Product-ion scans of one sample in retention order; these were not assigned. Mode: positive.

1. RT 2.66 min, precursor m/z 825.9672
245.9176 14
263.8998 15
265.8996 10
267.0659 14
267.1238 18
337.8911 18
339.2254 11
455.1325 10
466.2196 14
471.9133 16
516.0505 15
530.1890 12
539.9387 11
564.8145 13
572.6734 11
579.2087 15
581.9139 14
595.2252 10
645.2548 11
695.9604 12
823.0601 10
825.9565 100

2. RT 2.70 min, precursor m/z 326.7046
98.0548 10
101.0684 14
147.0779 34
183.1480 5
185.1636 100
197.1346 11
213.1131 11
213.1576 29
214.1631 6
226.1100 7
227.0983 5
228.1008 6
244.1270 65
245.1350 11
267.1168 9
285.2715 8
293.1820 7
294.1744 5
300.8772 6
310.2071 7
311.2082 7
325.1600 7

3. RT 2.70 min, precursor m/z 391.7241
86.0998 13
130.0522 25
141.1003 15
147.0769 40
167.1142 12
168.1275 12
183.1142 17
196.1121 19
200.1401 100
215.1359 16
228.1351 55
229.1235 13
229.1481 12
229.8894 18
230.0982 14
245.1049 12
280.1594 14
280.2044 13
308.2006 14
309.1746 13
327.1842 17
329.0770 18

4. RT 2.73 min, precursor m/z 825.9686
217.1178 11
235.1126 17
245.8948 7
257.1640 12
337.9068 9
360.9034 5
418.1752 7
433.9334 8
467.9068 13
470.1984 9
473.1665 8
485.2254 8
490.8896 11
563.9723 8
693.9341 14
694.9283 12
723.0419 8
744.3917 7
790.0225 7
808.1189 11
822.0474 9
825.9581 100

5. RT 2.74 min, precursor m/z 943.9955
283.0712 6
284.1245 11
297.9547 5
377.8921 7
396.0600 6
403.7113 6
418.3466 5
450.7954 10
500.2198 7
520.5352 9
578.1181 5
592.2646 9
663.4157 7
702.0267 3
718.3212 6
724.0483 7
729.7564 4
814.2909 4
859.2680 6
922.0198 5
934.2645 5
943.9947 100

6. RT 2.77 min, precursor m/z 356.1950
213.1954 6
252.1443 4
269.1361 6
271.1379 17
272.1552 5
284.1097 4
308.9838 4
354.1806 2
356.1934 100

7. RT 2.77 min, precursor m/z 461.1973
87.0277 44
101.0718 51
110.0687 44
126.0509 41
150.0577 100
174.1299 35
183.1497 48
185.1625 37
198.1183 38
223.1152 39
237.1291 44
238.1260 40
251.1443 67
263.0967 41
266.1270 72
267.1267 57
268.1664 38
276.1117 37
278.1545 39
296.1644 78
328.1425 43
374.1388 54

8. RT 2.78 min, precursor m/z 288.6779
86.0936 12
93.0492 4
110.0416 3
110.0723 44
111.0753 4
116.0708 100
119.0631 2
138.0673 5
178.1383 5
180.9889 3
183.1581 6
197.1155 3
206.1298 4
211.1425 6
212.1310 3
217.1445 4
223.1532 29
234.0914 3
234.1239 5
251.1479 43
252.1483 8
253.1322 3

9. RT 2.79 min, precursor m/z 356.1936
120.0799 13
164.1079 14
185.1671 12
187.1082 8
228.9705 11
252.0842 5
271.1165 8
271.1435 34
279.1627 13
354.1660 17
356.1976 100

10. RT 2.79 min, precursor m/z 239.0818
81.0665 21
191.1257 6
239.0793 100

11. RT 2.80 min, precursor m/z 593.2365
227.0928 9
228.0491 12
231.0901 12
234.1124 16
270.1451 12
298.1195 11
301.1119 15
314.1564 6
340.0741 9
351.2660 5
352.0894 12
368.1935 9
403.2932 18
417.1671 9
509.2761 13
525.2867 12
545.9608 11
590.3572 7
591.3793 11
593.2384 100

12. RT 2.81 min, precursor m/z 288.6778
86.0899 4
110.0706 84
111.0763 11
116.0695 100
117.0742 9
122.0661 3
138.0638 4
166.0606 2
166.1209 3
167.0935 3
178.1387 13
179.1364 6
205.0654 2
211.1415 4
218.1363 5
223.1548 40
234.1231 4
243.1328 4
251.1512 48
252.1554 13
264.0877 3
287.1464 4

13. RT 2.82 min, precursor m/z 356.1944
116.0696 21
199.1088 15
213.0895 9
229.1228 12
230.1194 15
304.9552 20
356.1922 100

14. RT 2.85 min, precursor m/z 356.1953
133.0375 11
186.1299 9
218.1481 11
229.0735 10
229.1101 12
239.1009 12
271.1407 12
296.1578 7
297.1552 8
310.0452 7
312.1310 9
356.1937 100

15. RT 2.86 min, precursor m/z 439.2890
86.0967 14
183.1555 19
185.1523 4
187.0732 17
206.1075 13
211.1446 35
212.1448 10
214.1138 17
216.1345 14
228.1277 20
229.1505 75
243.1030 10
261.1285 15
284.1203 11
326.2061 40
358.1722 7
382.1495 13
391.2473 14
400.2236 3
439.2839 100

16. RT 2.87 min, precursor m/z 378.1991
87.0570 43
141.1072 20
175.0684 41
183.1368 22
195.0784 30
203.0681 19
212.1097 49
214.0496 25
221.1308 21
229.1516 100
230.1588 18
261.1509 28
265.1177 23
280.1646 22
305.8676 19
315.1567 27
316.0879 24
316.1521 44
331.2021 21
337.0551 23
369.1725 18
369.6863 33

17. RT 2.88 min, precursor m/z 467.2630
127.0868 21
141.0523 19
180.9836 19
219.0705 16
235.1069 17
236.1480 20
239.0966 5
247.0864 16
256.8454 25
264.1330 22
271.1181 9
294.9622 17
317.1391 16
331.0482 11
361.2742 9
379.7594 28
382.2131 39
383.1852 15
419.0360 15
424.0187 10
467.2611 100

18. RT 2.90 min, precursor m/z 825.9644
247.9332 13
294.0710 9
299.0120 14
334.9941 10
338.8971 11
339.9049 9
344.2605 10
358.8905 12
428.1575 15
431.9517 21
449.9136 11
453.2290 12
467.9196 10
469.1752 9
547.3674 11
561.9058 12
589.0617 12
636.1647 16
693.9094 11
693.9608 14
807.4321 15
825.9550 100

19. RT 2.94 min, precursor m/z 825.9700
177.0493 67
244.1185 51
265.8991 45
299.0368 70
303.1089 74
319.9174 77
320.1677 55
331.9567 58
366.9442 100
370.9876 67
376.9015 48
386.0603 100
397.1617 51
413.2106 45
429.1749 99
449.9204 75
499.1748 65
536.1021 77
551.3453 62
581.9272 49
683.7145 67
695.9449 61

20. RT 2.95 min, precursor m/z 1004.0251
162.0148 4
319.9534 10
379.2497 8
380.0950 10
552.7666 11
557.2104 8
610.2806 14
615.3034 9
676.9710 7
730.3486 4
739.5980 8
775.2205 10
788.4264 13
790.0048 7
868.2254 4
897.0750 4
900.2349 6
943.8597 8
943.8970 11
944.0007 100
975.5593 5
999.6183 7

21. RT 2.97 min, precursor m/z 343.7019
120.0785 5
121.0874 7
152.0819 6
153.1105 5
169.1035 12
175.1182 6
197.1033 15
214.1273 33
215.1402 10
217.1323 10
229.1163 5
229.1528 100
230.1571 20
231.1512 8
240.1188 8
252.1237 12
253.1414 7
277.1281 8
311.1752 10
312.1874 5
317.7801 5
342.1203 6

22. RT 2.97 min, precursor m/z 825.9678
211.1582 13
229.9256 13
230.1152 13
263.8928 13
286.1233 14
292.1291 12
292.1602 12
331.9303 11
396.2274 11
440.3258 18
453.9451 13
463.1907 15
503.2778 13
580.2836 15
654.3937 12
667.3068 15
693.9503 16
718.3935 12
724.3890 13
759.3428 13
822.0069 17
825.9744 100

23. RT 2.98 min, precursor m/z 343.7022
112.0890 5
116.0692 3
152.0777 4
154.1014 4
155.0789 3
169.1070 13
186.1317 4
198.0965 2
203.0881 4
212.0576 3
214.0852 3
214.1260 17
229.0863 4
229.1534 100
230.1584 14
234.1243 3
235.1130 3
271.1492 4
277.1236 4
278.1626 3
294.1605 5
299.1437 3

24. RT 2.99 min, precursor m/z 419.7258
183.1494 15
217.1372 4
230.1130 100
231.1149 23
232.1087 4
235.1249 5
236.1641 3
240.1721 5
245.1283 13
250.1565 3
252.1363 7
253.1365 4
258.1299 3
337.2213 11
338.2321 5
342.1574 3
343.1986 4
344.1839 3
365.2163 15
366.1761 3
367.2191 3
400.2086 5

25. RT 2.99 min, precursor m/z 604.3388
130.0474 13
147.0760 15
173.1233 10
195.1088 9
226.1152 25
227.1172 11
232.1059 8
248.1226 46
295.1461 11
298.1805 7
308.1958 14
312.1733 11
324.1276 8
340.1534 23
391.2459 7
409.2275 8
453.2513 13
458.2521 12
538.3214 7
555.3123 100
556.3179 47
557.3162 8

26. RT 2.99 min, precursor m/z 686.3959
101.0720 12
106.0524 9
155.0762 9
226.1246 9
249.1311 7
250.8579 8
267.1234 18
272.1508 8
323.1700 7
397.1104 9
410.1911 7
470.2266 7
530.3264 8
546.2519 8
556.2767 13
573.3064 14
588.2917 9
605.3220 8
609.9496 7
623.3545 10
684.3633 16
686.3904 100

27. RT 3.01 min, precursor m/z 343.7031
112.0837 16
113.0851 13
115.0880 25
120.0786 12
150.1598 10
169.1030 16
199.1160 10
214.0886 10
214.1266 27
217.1315 16
229.1546 100
245.1229 16
254.1102 15
283.1868 13
287.1332 7
292.9082 10
294.1292 19
295.0978 8
301.1657 5
311.1465 7
311.1699 7
328.1334 12

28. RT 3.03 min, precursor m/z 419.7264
101.1021 13
133.0607 10
173.1271 38
189.1510 13
201.1272 3
213.0897 7
230.1148 100
231.1125 24
235.0990 9
245.1283 18
247.1055 8
251.1589 12
263.0973 8
268.1654 11
277.0849 16
338.1866 10
340.1404 8
365.0924 7
365.2254 28
366.2220 6

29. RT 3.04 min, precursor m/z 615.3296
147.0751 28
159.0853 29
173.1252 100
187.1573 31
201.1152 39
226.0834 26
226.1195 32
248.1216 36
265.1062 29
308.1515 29
340.1214 25
340.1617 43
341.1791 34
405.2211 24
419.1589 25
446.2076 36
515.7594 37
526.2404 28
529.3143 28
545.2842 32
577.2883 43
582.1481 28

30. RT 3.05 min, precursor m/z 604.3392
147.0758 10
170.0461 12
183.1496 8
195.1081 8
198.1222 14
201.1299 10
226.1169 29
228.1307 11
230.1059 7
248.1215 57
312.1883 7
323.1341 10
340.1531 27
343.1898 7
357.2016 7
426.2556 7
453.2466 14
458.2679 8
459.2577 7
555.3104 100
556.3158 45
557.3182 9

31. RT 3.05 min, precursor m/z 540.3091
120.0786 5
155.1205 6
183.1114 12
200.1370 27
215.1364 100
216.1426 10
228.1301 16
228.9105 6
308.1906 16
316.1866 17
319.9386 5
325.1852 6
331.2149 7
376.2166 6
391.2296 6
424.4846 5
427.2495 6
427.2926 5
441.2617 6
453.9583 6
498.4960 5
498.9788 5

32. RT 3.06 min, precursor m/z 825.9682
185.0981 25
217.1134 14
245.8831 12
247.8917 17
252.9294 18
254.9350 14
263.8875 12
300.1460 18
301.1307 32
351.1148 16
363.1611 12
447.9299 20
455.1121 20
472.9652 30
545.2506 16
574.5371 14
581.9242 19
583.8987 13
679.8345 12
711.4088 14
823.0197 21
825.9673 100

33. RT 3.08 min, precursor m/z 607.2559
102.0513 10
147.0754 21
173.1231 20
226.1130 13
230.1169 13
231.0572 10
248.0891 19
248.1201 16
259.1081 10
279.1396 11
298.1565 10
314.1423 10
340.1512 31
394.2103 10
404.1611 11
453.2543 16
458.2607 12
555.2593 22
555.3108 100
556.3184 29
557.3020 18
607.2584 92

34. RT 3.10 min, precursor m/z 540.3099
120.0652 13
126.0547 10
170.1332 14
189.1152 9
200.1401 32
211.1434 8
215.0952 9
215.1396 100
228.1388 21
229.1466 11
229.9253 9
308.1869 11
316.1766 8
330.9699 9
331.1646 10
336.1696 8
424.9809 9
427.2502 12
440.2409 8
453.2447 8
530.9859 8
538.2796 9

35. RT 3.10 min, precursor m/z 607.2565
98.0603 11
98.9317 9
147.0730 10
167.0974 11
198.1371 14
202.1268 10
211.1420 9
227.1253 9
229.1335 10
248.1272 36
272.1396 9
275.1618 9
280.1292 10
340.1546 12
365.2182 9
405.2368 12
504.1170 10
537.2861 12
555.3146 76
556.3211 21
601.3162 9
607.2496 100

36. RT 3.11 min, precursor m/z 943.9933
98.0937 9
213.0821 9
321.2191 8
433.2863 8
441.1508 14
485.2778 7
545.9651 6
555.1477 13
565.9730 6
594.3322 10
603.2917 8
630.2383 9
715.2867 8
718.3419 7
788.7833 12
789.0848 13
821.1530 7
874.5247 6
903.0048 6
907.3945 8
941.4920 9
943.9871 100

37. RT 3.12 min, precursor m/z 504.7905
87.0560 11
126.0921 11
146.0190 7
166.0905 11
173.1273 9
213.0878 27
215.1291 12
226.1122 13
230.1114 100
231.1033 13
249.0981 9
263.1525 11
268.2143 8
281.1416 10
286.0727 10
329.1785 10
330.1975 9
339.2008 16
431.1462 9
437.0922 12
439.2783 9
468.2336 18

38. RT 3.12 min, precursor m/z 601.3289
130.0584 27
155.0673 19
183.1481 56
184.1532 21
187.1473 20
206.1213 27
211.1420 52
230.1176 23
244.1280 18
248.1260 22
270.1458 19
284.1377 48
300.1889 56
322.8543 17
323.1292 14
365.2354 15
377.4578 18
425.2576 17
474.2077 20
495.2050 20
555.3236 16
601.3302 100

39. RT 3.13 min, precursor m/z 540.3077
152.0559 15
171.1127 19
173.1194 25
195.1158 15
196.0620 14
200.1381 39
202.1106 15
211.1448 15
215.1389 100
216.1415 16
226.1205 16
227.1221 14
298.1715 18
313.1478 14
314.2029 16
316.1841 42
330.1919 19
340.1631 36
409.2475 15
413.9276 20
424.9786 16
427.2517 21

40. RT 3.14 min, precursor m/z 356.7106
79.8928 19
185.0320 5
190.0944 13
198.1113 9
202.9066 12
211.0370 9
211.1772 8
229.1051 17
229.1521 100
240.1437 26
257.1346 16
279.1947 10
282.0539 14
301.1659 10
312.1995 10
320.1757 25
350.1881 9

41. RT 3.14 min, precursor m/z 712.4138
173.1291 11
234.1122 10
235.1167 9
278.1588 10
289.0776 13
290.1389 9
303.0669 11
314.1635 11
320.1671 11
332.1165 11
358.1850 10
360.9093 11
395.1495 13
396.2365 15
397.1757 15
439.2490 14
451.1501 12
485.2012 11
532.1921 13
545.3735 15
599.3359 10
712.4124 100

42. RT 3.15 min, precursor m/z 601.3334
176.0017 32
183.1494 40
191.0537 36
198.1200 35
209.1330 47
211.1232 47
215.1376 32
248.1093 42
249.1411 29
268.8640 42
271.1501 34
273.1886 40
274.1470 35
277.1657 32
277.1801 35
278.1579 31
290.1159 42
299.1816 33
300.1923 100
427.2403 32
555.2449 30
556.2940 36

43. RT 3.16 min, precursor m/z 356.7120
112.0843 19
116.0670 26
165.0733 25
180.0243 19
181.0984 18
217.1170 18
223.1525 8
229.1499 100
240.1522 25
241.1550 20
300.1886 24
321.2013 19
338.1465 24

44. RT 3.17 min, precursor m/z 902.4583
184.1106 27
215.1334 27
229.1505 100
230.1557 23
280.1686 24
299.1105 27
309.1705 27
334.1798 21
339.0248 23
350.1293 25
351.9792 23
391.1570 29
409.1530 23
428.1853 20
440.2444 27
561.2762 20
656.5417 22
657.2667 22
668.2838 21
801.1461 20
831.4155 25
902.4688 79

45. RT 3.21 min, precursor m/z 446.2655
134.0501 23
212.1364 21
226.1155 52
229.1497 67
230.1598 17
252.1698 15
297.6913 20
311.1518 14
312.1396 14
323.1093 27
324.1366 24
326.1410 23
326.2038 100
329.3706 6
340.1651 39
341.1609 20
346.1696 10
355.1819 17
384.1450 13
425.2490 5
427.1520 15
436.2279 19

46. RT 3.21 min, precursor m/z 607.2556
183.1135 6
197.0762 16
217.1212 7
252.1472 6
264.1272 10
304.1140 5
310.1514 7
312.0509 5
312.0977 8
326.2119 12
368.1951 6
393.0053 6
417.1593 7
417.1961 6
440.2275 7
467.7418 8
536.0518 8
568.2537 6
574.2629 7
604.3406 9
605.3369 17
607.2630 100

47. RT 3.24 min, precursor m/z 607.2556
183.1464 6
230.1081 7
231.1454 4
249.1256 6
257.0894 4
315.1256 4
326.2090 9
327.1247 8
338.2314 5
405.1640 5
414.1857 6
417.1661 6
417.2173 5
434.2223 6
443.1450 4
493.8684 6
495.2236 6
534.2067 6
604.3438 16
604.3879 6
605.2737 5
607.2573 100

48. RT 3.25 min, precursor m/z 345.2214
93.0459 5
110.0711 11
116.0710 7
136.0747 5
178.1373 6
180.1480 8
223.1541 28
224.1664 4
229.1266 9
229.1541 100
231.1562 4
251.1513 36
252.1544 9
271.0787 7
271.1889 5
279.1489 14
281.1017 6
309.0845 5
324.2223 6
326.1721 4
330.1740 4

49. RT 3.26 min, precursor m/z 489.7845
126.0532 8
128.1060 9
167.0786 9
167.1198 14
173.1147 13
173.1346 18
198.1255 8
201.1246 8
207.1171 8
226.0825 12
226.1181 18
229.1502 36
243.1097 20
322.1339 9
326.2056 100
327.2129 29
340.1582 30
341.1653 16
425.2479 16
453.2364 32
454.2320 8
468.2615 10

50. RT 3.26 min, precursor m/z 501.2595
166.1019 14
173.1276 42
185.0567 17
185.0912 28
213.0825 30
216.1328 13
230.0828 17
230.1140 100
231.1018 13
240.1743 14
281.1276 17
301.1992 16
307.8790 15
313.1466 15
319.1425 18
319.9275 16
323.1180 17
338.2255 13
365.2173 20
440.2612 16
476.2545 15
501.2650 15

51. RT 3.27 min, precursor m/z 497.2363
116.0703 100
117.0686 12
157.0576 15
185.0513 10
202.0663 9
215.1364 9
217.0854 10
217.1318 11
230.0747 20
231.0804 14
233.1306 20
244.1640 9
247.1103 16
261.1237 19
326.2036 17
358.1304 10
374.2060 12
376.1890 9
410.1822 9
423.1997 10
475.2152 10
490.2825 9

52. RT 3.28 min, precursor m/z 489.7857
106.0495 14
171.8752 8
173.1277 39
198.0867 9
201.1216 15
226.1245 41
229.1539 10
230.1560 13
245.0682 8
271.1987 8
280.1698 8
296.1326 9
323.1306 12
326.2066 100
327.2063 45
328.2006 13
340.1674 9
341.1631 8
358.1029 8
386.1904 11
437.1984 8
453.2455 20

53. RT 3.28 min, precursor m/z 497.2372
116.0424 8
116.0691 100
117.0735 26
136.0711 23
183.1554 8
186.0954 8
211.1388 8
224.0884 10
226.1188 10
233.1252 18
261.1268 16
262.1241 11
278.0707 13
279.1276 9
282.1362 12
327.1048 9
341.1849 10
362.1427 8
365.1575 8
376.1812 11
427.0351 8
488.1849 9

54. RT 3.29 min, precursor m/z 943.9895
199.1137 6
226.1150 9
244.1208 6
245.1238 6
276.1674 6
284.1814 6
307.0868 5
308.1920 7
340.1677 6
347.6505 12
389.1800 8
391.1639 6
407.9866 9
416.1572 5
468.8673 5
490.1730 6
565.9559 7
606.2024 6
789.9845 6
794.3375 6
921.9688 6
943.9927 100

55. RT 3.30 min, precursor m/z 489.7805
116.0745 8
173.1267 26
185.1302 8
198.1316 8
201.1242 24
215.1372 11
227.1241 7
228.1257 9
229.1505 41
230.1571 16
231.1662 9
312.1794 7
314.2224 9
326.2029 100
327.2093 33
340.1662 11
425.2556 9
426.5222 7
439.1870 7
453.2403 18
454.2483 14
487.2329 7

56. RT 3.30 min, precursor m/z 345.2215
110.0619 24
166.0303 18
182.0749 16
206.1233 16
211.1489 17
223.1522 48
229.1539 100
251.1524 86
251.9548 11
284.0190 12
331.1863 9

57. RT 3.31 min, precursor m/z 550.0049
133.0651 18
151.9798 24
166.0414 16
174.0821 23
189.1078 18
190.0966 19
230.1115 100
245.1205 19
255.1255 16
263.1354 17
286.8419 19
317.9350 16
324.8394 16
337.2216 20
339.9778 31
341.9488 15
407.1582 21
500.9907 23
526.9969 30
527.2744 17
538.3467 17
545.9510 28

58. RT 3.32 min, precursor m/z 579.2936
167.0777 5
189.0977 3
207.1106 6
212.1023 7
229.1541 100
230.1553 20
235.1152 3
238.1165 3
256.1303 3
267.1340 3
309.1470 6
314.1461 3
332.1670 4
343.1800 3
385.1914 3
395.2349 3
440.2448 24
441.2603 5
534.2206 7
535.2294 5
570.7899 5
571.2702 4

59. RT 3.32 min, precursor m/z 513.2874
101.0704 6
104.0514 7
171.1476 29
172.1515 7
173.1253 5
183.1083 6
199.1057 9
199.1449 15
217.1312 10
233.1567 7
242.1518 9
245.1114 100
246.1135 16
247.1169 7
278.1465 10
318.1823 7
334.1245 7
342.1719 16
420.2293 5
455.2246 8
455.2594 9
472.3006 8

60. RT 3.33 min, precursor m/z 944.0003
167.0851 20
227.0479 16
288.1490 17
292.1621 19
297.2021 18
298.1687 15
300.1807 13
313.1877 13
320.0429 12
377.8790 18
430.1014 15
522.6165 15
529.2304 13
617.7522 22
771.2516 13
779.2557 10
789.9958 14
840.0526 19
867.3088 11
901.9622 13
941.5078 15
943.9949 100

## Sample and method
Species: Staphylococcus aureus
MS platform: maXis
Material: bacterial isolate extract
Clinical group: atopic dermatitis
Extract: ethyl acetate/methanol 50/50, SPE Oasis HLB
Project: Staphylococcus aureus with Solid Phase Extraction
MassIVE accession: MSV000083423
